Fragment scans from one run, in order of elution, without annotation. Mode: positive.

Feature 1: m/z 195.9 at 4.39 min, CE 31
151.1 4
163.9 100
177.1 5
178.1 5

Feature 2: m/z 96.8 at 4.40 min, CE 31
55.1 100
55.7 5
67.1 12
69.2 96
79.2 83
97.0 8

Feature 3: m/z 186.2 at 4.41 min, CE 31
110.1 100
111.1 10
123.2 17
126.2 9
139.2 16
140.1 11
141.0 9
143.1 8
149.2 11
153.0 15
154.1 15
157.2 23
158.2 35
159.2 10
167.1 93
168.2 45
169.1 69
170.0 9

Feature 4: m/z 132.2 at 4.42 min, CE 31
86.1 100

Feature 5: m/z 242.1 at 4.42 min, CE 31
225.1 100

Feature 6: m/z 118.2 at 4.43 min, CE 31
72.1 100

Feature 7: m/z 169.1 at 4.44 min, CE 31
109.2 5
123.1 10
136.0 4
137.0 79
141.1 26
150.1 93
151.1 100
152.2 4

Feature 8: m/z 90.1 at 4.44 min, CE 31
60.9 10
61.9 80
72.1 100

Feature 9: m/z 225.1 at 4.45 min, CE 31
119.1 7
133.1 100
134.2 6
161.1 43
165.0 12
174.2 22
189.1 6
207.1 52
208.2 5

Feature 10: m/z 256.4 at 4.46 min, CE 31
130.3 27
183.2 19
199.1 36
209.3 16
210.2 55
211.1 43
213.0 48
214.3 17
223.1 17
224.0 43
225.0 71
226.8 79
228.5 27
229.2 22
237.0 45
238.0 85
239.1 100
256.2 37

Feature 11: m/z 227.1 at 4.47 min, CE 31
119.1 5
120.1 6
133.2 73
134.1 100
135.1 6
161.1 26
162.2 51
166.1 11
167.1 4
174.1 12
175.1 23
180.1 4
190.0 8
208.1 68
209.1 51

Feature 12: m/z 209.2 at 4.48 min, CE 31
133.3 12
134.1 100
135.1 26

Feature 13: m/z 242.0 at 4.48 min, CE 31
225.1 100

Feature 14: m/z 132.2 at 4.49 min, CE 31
86.1 100

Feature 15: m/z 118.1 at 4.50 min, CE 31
72.1 100

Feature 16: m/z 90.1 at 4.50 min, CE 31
60.1 11
61.8 98
72.2 100
73.1 7

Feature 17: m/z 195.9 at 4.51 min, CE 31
151.1 29
154.2 4
163.2 23
164.0 100
167.1 11
177.1 13
178.1 10

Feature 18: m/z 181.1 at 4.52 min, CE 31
133.2 58
134.1 100
135.1 23
149.0 26
162.0 5
163.1 8

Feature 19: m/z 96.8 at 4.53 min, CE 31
55.2 89
69.1 100
79.2 47

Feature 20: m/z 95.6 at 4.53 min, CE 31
63.0 5
67.2 100
68.4 5
79.1 18
80.3 9

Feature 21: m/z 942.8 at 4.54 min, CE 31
683.3 24
686.5 24
733.7 31
794.3 31
817.2 28
819.4 29
830.8 27
859.2 25
860.5 25
868.5 26
904.5 52
918.4 44
922.0 58
923.1 32
924.5 100
927.7 24
930.3 40
932.5 66

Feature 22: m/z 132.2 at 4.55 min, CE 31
86.1 100

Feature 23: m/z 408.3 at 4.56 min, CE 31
173.1 24
253.1 8
271.1 4
288.2 16
289.2 5
306.2 38
307.3 5
316.2 15
334.1 9
345.3 8
362.3 100
363.3 11

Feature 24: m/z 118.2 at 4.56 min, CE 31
72.1 100

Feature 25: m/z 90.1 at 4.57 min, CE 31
57.1 4
60.4 5
61.5 54
62.2 48
72.2 100
73.1 4
90.1 4

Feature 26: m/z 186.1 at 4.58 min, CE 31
110.1 91
111.2 10
123.2 11
125.1 5
126.1 9
139.1 14
140.1 9
143.0 8
149.2 10
151.2 8
153.1 15
154.0 13
157.1 15
158.2 6
167.1 100
168.1 35
169.0 54
170.0 9

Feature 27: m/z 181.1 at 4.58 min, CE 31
133.2 62
134.1 100
135.1 24
149.0 23
162.1 4
163.1 5

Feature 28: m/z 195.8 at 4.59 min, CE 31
151.1 13
163.3 23
164.0 100
177.0 10
178.1 10

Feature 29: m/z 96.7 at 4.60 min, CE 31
55.1 100
67.1 11
68.5 9
69.1 96
79.2 94

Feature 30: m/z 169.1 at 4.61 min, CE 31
109.1 5
123.2 11
136.2 6
137.0 100
141.2 24
150.2 91
151.1 96

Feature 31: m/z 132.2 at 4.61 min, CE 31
86.1 100

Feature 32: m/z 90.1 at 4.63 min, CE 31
61.1 27
62.0 68
72.1 100
73.0 5
90.1 4

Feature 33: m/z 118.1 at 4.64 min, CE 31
72.1 100

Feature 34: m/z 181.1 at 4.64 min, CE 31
133.1 63
134.2 100
135.1 26
149.0 29
162.1 4
163.1 9

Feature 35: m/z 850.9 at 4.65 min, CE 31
440.1 27
567.4 35
712.3 25
751.5 67
754.3 43
772.5 42
775.1 33
781.2 50
805.1 67
806.5 31
819.8 32
822.5 39
823.4 52
824.3 33
831.3 32
832.1 69
832.9 100
833.7 73

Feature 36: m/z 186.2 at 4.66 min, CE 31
110.0 90
111.2 13
123.3 10
126.1 11
139.2 16
140.1 13
141.1 13
143.0 10
149.1 17
153.1 13
154.0 14
155.0 10
157.2 17
158.1 8
167.1 100
168.2 45
169.1 49
170.1 8

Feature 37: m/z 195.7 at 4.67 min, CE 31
89.1 5
105.2 4
133.1 7
135.1 6
137.2 8
139.2 4
149.2 14
150.0 5
151.0 49
152.2 6
153.1 7
154.2 10
163.1 69
164.1 100
167.1 12
177.1 46
178.2 28
179.2 5

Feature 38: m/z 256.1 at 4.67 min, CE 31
239.1 100

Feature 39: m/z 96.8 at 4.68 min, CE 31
55.2 56
69.2 100
79.1 55
96.9 4

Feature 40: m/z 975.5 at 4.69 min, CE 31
629.6 38
636.4 31
663.5 26
696.4 29
861.7 49
869.2 33
887.5 29
898.7 45
931.3 94
936.7 46
946.0 39
948.8 34
952.5 50
956.6 100
957.6 91
958.5 79
959.2 40
961.6 46

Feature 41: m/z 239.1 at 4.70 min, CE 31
133.1 22
147.1 100
148.2 5
175.2 95
176.1 5
188.2 5
221.1 19

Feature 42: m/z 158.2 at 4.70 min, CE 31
102.1 100
103.2 5
116.2 5

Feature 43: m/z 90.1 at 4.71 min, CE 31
57.1 5
58.0 4
60.2 6
61.4 33
62.1 50
72.1 100

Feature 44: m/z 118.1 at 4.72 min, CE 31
72.1 100

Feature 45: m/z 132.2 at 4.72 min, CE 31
86.1 100

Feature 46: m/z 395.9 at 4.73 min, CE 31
153.0 100
166.0 15
175.1 12
212.0 31
261.0 17
264.4 21
265.0 39
273.1 16
340.2 20
349.0 19
350.1 32
351.0 20
363.0 14
364.1 15
365.2 18
367.1 32
377.1 48
378.2 31

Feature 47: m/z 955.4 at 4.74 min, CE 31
598.2 7
787.4 19
820.4 62
821.3 14
825.1 8
851.6 8
872.8 10
886.1 8
901.2 15
910.5 22
923.8 21
927.4 12
936.5 15
937.5 59
938.5 18
939.3 100
940.5 23
945.5 13

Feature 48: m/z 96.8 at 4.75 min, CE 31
55.2 68
67.0 8
69.2 100
79.1 77

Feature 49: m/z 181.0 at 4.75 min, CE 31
133.1 65
134.1 100
135.2 19
148.9 19
162.1 5
163.1 8

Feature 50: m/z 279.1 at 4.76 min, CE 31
201.0 100
202.0 12
279.1 7

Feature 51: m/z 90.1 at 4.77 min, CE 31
58.2 5
60.5 5
61.5 44
62.2 39
72.1 100

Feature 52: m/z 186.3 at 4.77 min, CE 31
110.1 71
111.1 15
123.1 23
139.1 14
140.1 17
141.1 18
143.0 13
149.2 20
153.0 14
154.0 25
155.0 19
157.1 17
158.1 16
159.1 20
167.1 66
168.3 85
169.0 100
170.0 16

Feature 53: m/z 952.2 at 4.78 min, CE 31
449.0 36
577.6 24
672.2 23
806.1 37
807.5 22
823.8 21
836.7 23
865.9 46
876.8 25
881.9 37
887.6 23
909.5 21
918.4 95
924.3 27
929.9 41
932.7 100
933.7 52
934.3 65

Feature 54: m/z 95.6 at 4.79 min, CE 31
67.3 100

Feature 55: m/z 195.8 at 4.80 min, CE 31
149.0 6
151.1 14
163.2 31
164.1 100
177.1 15
178.1 9

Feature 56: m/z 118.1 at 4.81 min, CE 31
72.1 100

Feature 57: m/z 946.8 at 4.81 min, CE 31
539.4 19
803.7 24
815.6 22
838.3 31
869.0 21
884.8 29
905.3 24
916.4 28
917.4 27
918.5 39
923.4 100
927.2 38
928.7 49
929.8 84
930.7 38
933.1 50
936.4 31
937.3 39

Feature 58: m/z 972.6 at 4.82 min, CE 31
658.9 60
684.5 25
760.0 33
809.6 38
811.7 25
857.5 46
926.3 41
928.6 57
929.6 35
937.5 42
943.3 29
948.9 25
951.1 28
953.7 52
954.5 100
955.5 93
956.4 78
962.3 42

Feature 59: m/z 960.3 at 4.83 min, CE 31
532.1 27
750.6 26
755.6 31
840.6 27
882.3 32
900.5 100
901.4 61
902.8 34
914.7 27
915.6 55
924.0 22
925.2 29
930.4 34
935.2 28
940.6 70
941.5 42
942.4 50
946.4 25

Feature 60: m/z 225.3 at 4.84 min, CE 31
100.1 100
143.2 7

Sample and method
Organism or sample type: Rattus norvegicus
Instrument: Thermo Q Exactive Orbitrap
Run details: method: positive mode, reversed phase C18-PFP; material: brain tissue; chromatography: Reversed phase; ACE Excel 2 C18-PFP (100 x 2.1mm, 2um)
Dataset: Cocaine administration and withdrawal
